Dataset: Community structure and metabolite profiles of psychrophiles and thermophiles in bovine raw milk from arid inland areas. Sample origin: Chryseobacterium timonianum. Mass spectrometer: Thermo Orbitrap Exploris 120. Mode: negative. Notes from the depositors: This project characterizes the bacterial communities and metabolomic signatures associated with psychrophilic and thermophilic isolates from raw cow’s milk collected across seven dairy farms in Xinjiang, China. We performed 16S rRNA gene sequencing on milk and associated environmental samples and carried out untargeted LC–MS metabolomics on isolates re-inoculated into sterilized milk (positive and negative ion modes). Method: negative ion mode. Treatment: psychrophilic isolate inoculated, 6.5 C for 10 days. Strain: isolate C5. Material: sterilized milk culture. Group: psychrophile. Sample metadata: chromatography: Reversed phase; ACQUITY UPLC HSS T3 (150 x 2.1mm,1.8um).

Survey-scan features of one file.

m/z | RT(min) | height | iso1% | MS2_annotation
128.036 | 0.73 | 7.7e6 | 6 | C5H6NO3-
146.046 | 0.73 | 1.7e6 | 5 |
132.031 | 0.73 | 1.6e6 | 5 |
197.808 | 0.73 | 3.8e5 | - |
119.035 | 0.73 | 3.4e5 | - | C4H7O4-
149.046 | 0.73 | 2.9e5 | - |
105.020 | 0.73 | 2.6e5 | - |
191.057 | 0.73 | 1.1e6 | 9 | C7H11O6-
164.840 | 0.73 | 7.4e5 | - |
297.083 | 0.73 | 7.4e5 | 10 | C10H17O10-
162.843 | 0.73 | 6.6e5 | - |
176.057 | 0.73 | 6.0e5 | 7 | C6H10NO5-
165.041 | 0.73 | 4.5e5 | - |
166.836 | 0.73 | 3.8e5 | - |
169.015 | 0.73 | 3.8e5 | 10 |
256.095 | 0.73 | 3.5e5 | 7 |
162.041 | 0.73 | 3.4e5 | - |
198.955 | 0.73 | 3.4e5 | - |
195.811 | 0.73 | 2.9e5 | - |
330.920 | 0.73 | 2.8e5 | 25 |
180.860 | 0.73 | 2.6e5 | - |
195.052 | 0.73 | 2.5e5 | - |
206.068 | 0.73 | 2.5e5 | - |
187.098 | 0.73 | 9.0e5 | 9 |
215.068 | 0.73 | 3.4e5 | - |
187.042 | 0.74 | 1.5e6 | 6 |
132.901 | 0.74 | 3.8e5 | - |
182.931 | 0.74 | 3.4e5 | - |
186.046 | 0.74 | 3.3e5 | - |
221.013 | 0.74 | 2.8e5 | - |
134.895 | 0.74 | 7.8e6 | - |
136.892 | 0.74 | 2.7e6 | - |
135.895 | 0.74 | 8.6e5 | 9 |
171.947 | 0.74 | 2.7e5 | - |
146.966 | 0.75 | 2.7e5 | - |
225.927 | 0.75 | 5.3e5 | - |
209.949 | 0.76 | 7.1e6 | 12 |
243.900 | 0.76 | 4.0e6 | - |
245.895 | 0.76 | 1.5e6 | - |
566.159 | 0.76 | 1.0e6 | 20 |
161.914 | 0.76 | 3.1e5 | - |
728.212 | 0.76 | 2.6e5 | 27 |
453.093 | 0.77 | 1.1e6 | 14 |
539.140 | 0.77 | 6.6e5 | 20 |
549.169 | 0.78 | 1.1e6 | 23 |
477.012 | 0.78 | 6.0e5 | 26 |
377.086 | 0.78 | 7.5e6 | 14 |
719.204 | 0.78 | 2.9e6 | 29 |
425.071 | 0.78 | 2.3e6 | 15 |
746.223 | 0.78 | 5.1e5 | 29 |
387.115 | 0.79 | 3.4e7 | 15 |
341.109 | 0.79 | 2.6e6 | 15 |
179.057 | 0.79 | 2.8e5 | - |
404.105 | 0.80 | 1.7e7 | 14 |
729.233 | 0.80 | 7.3e5 | 29 |
469.022 | 0.80 | 6.1e5 | 14 |
499.081 | 0.80 | 4.1e5 | 17 |
683.227 | 0.81 | 8.3e5 | 26 |
431.105 | 0.81 | 3.2e5 | 17 |
459.046 | 0.81 | 1.1e6 | 24 |
515.163 | 0.82 | 1.4e6 | 25 |
455.103 | 0.82 | 6.4e5 | 19 |
283.079 | 0.82 | 3.2e5 | 14 |
173.046 | 0.83 | 1.7e6 | 8 | C7H9O5-
116.929 | 0.83 | 3.3e5 | - |
194.906 | 0.84 | 7.1e5 | - |
196.996 | 0.86 | 1.8e7 | - |
196.000 | 0.86 | 8.6e6 | 1 |
195.004 | 0.86 | 1.1e6 | 5 |
137.036 | 0.86 | 5.0e5 | 6 |
248.104 | 0.86 | 3.5e5 | 3 |
186.114 | 0.87 | 4.3e5 | 10 |
212.970 | 0.87 | 7.3e5 | 5 |
211.974 | 0.87 | 3.9e5 | - |
182.046 | 0.88 | 2.9e5 | 10 |
112.986 | 0.88 | 2.5e6 | - |
116.929 | 0.96 | 6.3e5 | - |
116.929 | 0.99 | 7.5e5 | - |
116.929 | 1.06 | 9.9e5 | - |
272.884 | 1.06 | 7.2e5 | - |
172.958 | 1.08 | 2.6e5 | - |
116.929 | 1.08 | 1.0e6 | - |
173.046 | 1.12 | 2.1e6 | 8 | C7H9O5-
186.114 | 1.13 | 1.8e6 | 10 |
158.083 | 1.13 | 3.3e5 | 8 |
191.057 | 1.14 | 2.5e5 | - | C7H11O6-
116.929 | 1.19 | 1.3e6 | - |
116.929 | 1.21 | 1.3e6 | - |
116.929 | 1.24 | 1.3e6 | - |
116.929 | 1.30 | 1.4e6 | - |
116.929 | 1.37 | 1.5e6 | 0 |
194.906 | 1.44 | 4.9e6 | - |
196.904 | 1.45 | 2.7e5 | - |
195.906 | 1.51 | 8.1e5 | - |
192.912 | 1.52 | 2.7e5 | - |
116.929 | 1.54 | 1.4e6 | - |
116.929 | 1.63 | 1.3e6 | - |
116.929 | 1.69 | 1.3e6 | - |
116.929 | 1.73 | 1.2e6 | - |
116.929 | 1.75 | 1.3e6 | - |
